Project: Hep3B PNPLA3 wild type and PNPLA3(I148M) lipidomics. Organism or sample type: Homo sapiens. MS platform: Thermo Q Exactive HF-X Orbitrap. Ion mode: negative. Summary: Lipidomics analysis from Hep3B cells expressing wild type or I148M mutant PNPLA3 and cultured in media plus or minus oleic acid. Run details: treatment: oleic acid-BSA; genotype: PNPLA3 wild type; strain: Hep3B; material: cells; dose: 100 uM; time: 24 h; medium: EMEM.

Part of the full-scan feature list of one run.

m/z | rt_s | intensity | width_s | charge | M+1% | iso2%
1482.0526 | 698 | 1.9e5 | 5 | 1 | 93 | -
734.6860 | 698 | 1.2e5 | 6 | - | - | -
1554.0650 | 698 | 1.0e5 | 7 | - | - | -
1595.1066 | 698 | 8.8e4 | 8 | - | - | -
852.5287 | 698 | 7.7e4 | 10 | - | - | -
715.6117 | 698 | 7.0e4 | 10 | - | - | -
803.8437 | 698 | 6.5e4 | 5 | - | - | -
876.5002 | 699 | 2.4e5 | 8 | 1 | 36 | -
890.5917 | 699 | 1.1e5 | 10 | 1 | 48 | -
1526.1065 | 699 | 8.9e4 | 7 | - | - | -
861.5885 | 699 | 7.8e4 | 8 | - | - | -
207.0883 | 699 | 7.5e4 | 35 | - | - | -
216.8792 | 699 | 7.3e4 | 12 | - | - | -
757.6464 | 699 | 6.9e4 | 4 | - | - | -
221.1543 | 699 | 6.7e4 | 21 | - | - | -
841.5790 | 700 | 2.5e5 | 14 | - | - | -
800.5465 | 700 | 2.4e5 | 17 | - | - | -
938.4701 | 700 | 9.4e4 | 6 | - | - | -
763.5212 | 700 | 9.4e4 | 20 | - | - | -
899.5673 | 700 | 7.6e4 | 8 | - | - | -
313.2386 | 700 | 7.0e4 | 9 | - | - | -
815.6474 | 700 | 6.7e4 | 5 | - | - | -
720.5894 | 700 | 5.9e4 | 8 | - | - | -
726.5086 | 701 | 2.2e5 | 8 | 1 | 59 | -
814.5012 | 703 | 1.0e5 | 10 | - | - | -
801.5487 | 703 | 9.8e4 | 10 | - | - | -
845.5320 | 703 | 7.1e4 | 10 | - | - | -
1493.1281 | 704 | 8.7e4 | 18 | 1 | 147 | -
705.5263 | 704 | 8.0e4 | 11 | - | - | -
1561.1169 | 704 | 7.5e4 | 7 | - | - | -
928.5658 | 705 | 8.2e4 | 10 | - | - | -
840.5138 | 705 | 5.5e4 | 7 | - | - | -
211.0970 | 705 | 4.4e4 | 7 | - | - | -
791.0805 | 706 | 1.4e5 | 10 | - | - | -
804.2097 | 706 | 1.4e5 | 11 | - | - | -
1563.1316 | 706 | 6.2e4 | 21 | 1 | 113 | -
249.9635 | 706 | 6.2e4 | 14 | - | - | -
226.9658 | 706 | 4.1e4 | 6 | - | - | -
1550.2102 | 707 | 3.2e5 | 9 | 1 | 79 | 40
933.5792 | 707 | 2.5e5 | 13 | 1 | 49 | -
787.5747 | 707 | 1.5e5 | 8 | - | - | -
798.0148 | 707 | 1.2e5 | 8 | - | - | -
1517.1395 | 707 | 1.1e5 | 10 | 1 | 66 | -
222.8778 | 707 | 1.0e5 | 30 | - | - | -
734.5343 | 707 | 8.5e4 | 10 | - | - | -
1529.1428 | 707 | 8.4e4 | 11 | 1 | 118 | -
792.0686 | 707 | 6.5e4 | 11 | - | - | -
911.5825 | 707 | 6.4e4 | 12 | - | - | -
242.1758 | 707 | 5.3e4 | 10 | - | - | -
1543.1644 | 708 | 2.8e5 | 9 | 1 | 70 | -
1555.1633 | 708 | 1.6e5 | 7 | 1 | 70 | 47
995.5494 | 708 | 8.9e4 | 12 | - | - | -
313.2383 | 708 | 5.5e4 | 39 | - | - | -
216.8790 | 708 | 4.9e4 | 9 | - | - | -
927.5645 | 709 | 1.9e5 | 12 | - | - | -
736.5824 | 709 | 1.1e5 | 16 | - | - | -
1613.1544 | 709 | 5.1e4 | 12 | - | - | -
1581.1810 | 710 | 1.6e5 | 13 | 1 | 106 | 47
796.6418 | 710 | 7.3e4 | 13 | - | - | -
233.9302 | 711 | 1.1e5 | 4 | - | - | -
220.8771 | 711 | 6.2e4 | 19 | - | - | -
219.8782 | 711 | 6.0e4 | 18 | - | - | -
846.5280 | 711 | 4.8e4 | 8 | - | - | -
676.4921 | 711 | 2.0e5 | 8 | - | - | -
795.5880 | 711 | 1.2e5 | 23 | - | - | -
481.4626 | 711 | 1.2e5 | 57 | - | - | -
920.5160 | 711 | 7.4e4 | 17 | - | - | -
454.4349 | 711 | 4.5e4 | 9 | - | - | -
582.5103 | 712 | 3.2e5 | 7 | 1 | 48 | -
439.4154 | 712 | 1.9e5 | 68 | - | - | -
650.4975 | 712 | 1.9e5 | 6 | 1 | 54 | -
851.5633 | 712 | 1.8e5 | 17 | - | - | -
920.5636 | 712 | 1.2e5 | 12 | 1 | 53 | -
297.2433 | 712 | 4.7e4 | 9 | - | - | -
904.6081 | 713 | 1.9e5 | 17 | 1 | 73 | -
899.5658 | 713 | 1.5e5 | 7 | - | - | -
214.1346 | 713 | 1.5e5 | 60 | - | - | -
926.5359 | 713 | 1.0e5 | 15 | - | - | -
1545.1703 | 713 | 9.0e4 | 15 | - | - | -
1536.1053 | 713 | 6.9e4 | 22 | - | - | -
853.5318 | 713 | 6.2e4 | 6 | - | - | -
1611.1492 | 713 | 5.3e4 | 8 | - | - | -
474.2864 | 713 | 5.0e4 | 6 | - | - | -
425.4000 | 714 | 1.6e5 | 62 | - | - | -
1001.5653 | 714 | 6.2e4 | 15 | - | - | -
1562.1261 | 714 | 4.7e4 | 12 | - | - | -
708.5462 | 715 | 2.7e5 | 8 | - | - | -
1099.2729 | 715 | 1.0e5 | 11 | 1 | 77 | 72
1574.1297 | 715 | 7.0e4 | 13 | - | - | -
798.0221 | 715 | 6.2e4 | 8 | - | - | -
860.5522 | 715 | 5.8e4 | 6 | - | - | -
223.0280 | 715 | 5.7e4 | 7 | - | - | -
807.5497 | 715 | 4.8e4 | 4 | - | - | -
862.5975 | 716 | 1.4e5 | 20 | 1 | 48 | -
794.5718 | 716 | 1.4e5 | 11 | - | - | -
851.6283 | 716 | 9.3e4 | 14 | - | - | -
1600.1442 | 716 | 7.7e4 | 11 | - | - | -
875.5660 | 717 | 2.2e5 | 7 | - | - | -
467.4467 | 717 | 1.5e5 | 61 | - | - | -
1537.1117 | 717 | 8.0e4 | 24 | - | - | -
922.5793 | 718 | 2.0e5 | 34 | - | - | -
937.5816 | 718 | 8.7e4 | 4 | - | - | -
1575.1318 | 718 | 8.1e4 | 19 | - | - | -
672.4980 | 718 | 7.9e4 | 18 | - | - | -
877.5773 | 718 | 7.2e4 | 13 | - | - | -
876.4976 | 718 | 7.0e4 | 12 | - | - | -
878.5149 | 718 | 5.5e4 | 8 | - | - | -
770.5738 | 718 | 5.3e4 | 6 | - | - | -
224.8800 | 718 | 5.0e4 | 9 | - | - | -
426.4037 | 718 | 4.9e4 | 11 | - | - | -
808.5495 | 718 | 4.8e4 | 11 | - | - | -
285.2071 | 718 | 3.9e4 | 7 | - | - | -
849.5492 | 718 | 3.3e5 | 7 | - | - | -
236.9298 | 718 | 6.3e4 | 6 | - | - | -
232.9312 | 718 | 5.7e4 | 11 | - | - | -
884.5644 | 719 | 3.2e5 | 21 | - | - | -
900.4981 | 719 | 1.1e5 | 9 | 1 | 68 | -
1550.1131 | 719 | 7.0e4 | 12 | - | - | -
737.5513 | 719 | 5.2e4 | 5 | - | - | -
1524.1004 | 719 | 5.0e4 | 14 | - | - | -
955.5531 | 720 | 2.6e5 | 6 | 1 | 65 | -
810.5671 | 720 | 2.3e5 | 17 | 1 | 65 | -
756.5551 | 720 | 1.5e5 | 20 | 1 | 54 | -
894.4825 | 720 | 8.2e4 | 10 | - | - | -
297.1529 | 720 | 7.0e4 | 33 | - | - | -
798.5379 | 720 | 6.6e4 | 6 | - | - | -
1513.1043 | 721 | 8.5e4 | 10 | - | - | -
770.4956 | 721 | 8.1e4 | 13 | - | - | -
1532.0683 | 721 | 7.8e4 | 10 | 1 | 82 | 86
1538.1131 | 721 | 7.8e4 | 10 | - | - | -
762.6007 | 722 | 2.0e5 | 31 | - | - | -
1601.1497 | 722 | 6.0e4 | 11 | - | - | -
727.5999 | 722 | 5.8e4 | 17 | - | - | -
221.1543 | 722 | 5.7e4 | 22 | - | - | -
468.4502 | 722 | 5.0e4 | 10 | - | - | -
819.5873 | 723 | 2.3e5 | 19 | - | - | -
902.5145 | 723 | 1.5e5 | 10 | - | - | -
1519.1420 | 723 | 5.5e4 | 5 | - | - | -
836.5823 | 724 | 3.0e5 | 19 | 1 | 54 | 24
244.9852 | 724 | 1.3e5 | 60 | - | - | -
896.4974 | 724 | 1.1e5 | 18 | 1 | 59 | -
760.5507 | 724 | 1.0e5 | 18 | - | - | -
1512.0974 | 724 | 9.2e4 | 10 | - | - | -
1558.0856 | 724 | 7.0e4 | 5 | - | - | -
952.5506 | 724 | 7.0e4 | 29 | - | - | -
302.8301 | 724 | 6.4e4 | 22 | - | - | -
499.4355 | 724 | 6.2e4 | 43 | - | - | -
227.0922 | 724 | 6.0e4 | 14 | - | - | -
1539.1195 | 724 | 5.9e4 | 6 | - | - | -
211.0972 | 724 | 4.1e4 | 35 | - | - | -
453.4312 | 725 | 1.7e5 | 56 | 1 | 49 | -
798.5236 | 725 | 7.5e4 | 10 | - | - | -
440.4188 | 725 | 6.7e4 | 23 | - | - | -
766.1567 | 725 | 6.2e4 | 4 | - | - | -
829.5334 | 725 | 6.1e4 | 17 | - | - | -
766.9395 | 725 | 5.4e4 | 4 | - | - | -
523.5093 | 725 | 4.3e4 | 16 | - | - | -
409.3103 | 725 | 3.9e4 | 9 | - | - | -
825.6338 | 725 | 3.0e5 | 10 | 1 | 55 | 19
214.4819 | 725 | 1.4e5 | 16 | - | - | -
903.5172 | 725 | 8.4e4 | 7 | - | - | -
774.6399 | 725 | 7.1e4 | 3 | - | - | -
908.5638 | 725 | 6.3e4 | 4 | - | - | -
964.5505 | 725 | 5.7e4 | 7 | - | - | -
850.5014 | 725 | 5.1e4 | 4 | - | - | -
796.5119 | 726 | 2.2e5 | 11 | - | - | -
715.6122 | 726 | 7.2e4 | 29 | - | - | -
864.4988 | 726 | 7.0e4 | 12 | - | - | -
860.5898 | 726 | 5.5e4 | 7 | - | - | -
426.4034 | 726 | 5.2e4 | 20 | - | - | -
736.5503 | 727 | 1.5e5 | 17 | 1 | 37 | -
923.5822 | 727 | 1.2e5 | 17 | 1 | 42 | -
749.5711 | 727 | 5.9e4 | 12 | - | - | -
946.5338 | 727 | 5.8e4 | 18 | - | - | -
858.4821 | 727 | 5.4e4 | 11 | - | - | -
462.3226 | 727 | 4.8e4 | 24 | - | - | -
510.4968 | 727 | 4.5e4 | 7 | - | - | -
608.5069 | 728 | 6.4e4 | 6 | - | - | -
566.5159 | 728 | 6.3e4 | 6 | - | - | -
536.4810 | 728 | 5.7e4 | 9 | - | - | -
304.9140 | 728 | 5.6e4 | 23 | - | - | -
627.5391 | 728 | 4.1e4 | 4 | - | - | -
295.2276 | 728 | 3.8e4 | 15 | - | - | -
913.5799 | 729 | 3.2e5 | 16 | 1 | 51 | -
757.6468 | 729 | 2.9e5 | 10 | 1 | 59 | 16
696.4880 | 729 | 2.5e5 | 9 | 1 | 50 | -
846.5276 | 729 | 1.3e5 | 9 | - | - | -
582.2505 | 729 | 1.1e5 | 7 | - | - | -
214.4859 | 729 | 1.0e5 | 7 | - | - | -
882.4821 | 729 | 9.4e4 | 7 | - | - | -
621.5213 | 729 | 6.5e4 | 9 | - | - | -
297.1622 | 729 | 6.3e4 | 27 | - | - | -
482.4661 | 729 | 5.6e4 | 27 | - | - | -
468.4505 | 729 | 5.3e4 | 18 | - | - | -
861.5502 | 730 | 2.9e5 | 7 | - | - | -
668.5472 | 730 | 2.5e5 | 8 | 1 | 51 | -
888.4984 | 730 | 1.4e5 | 6 | 1 | 54 | -
868.5984 | 730 | 8.2e4 | 29 | - | - | -
859.5479 | 730 | 7.0e4 | 10 | - | - | -
582.7796 | 730 | 5.9e4 | 9 | - | - | -
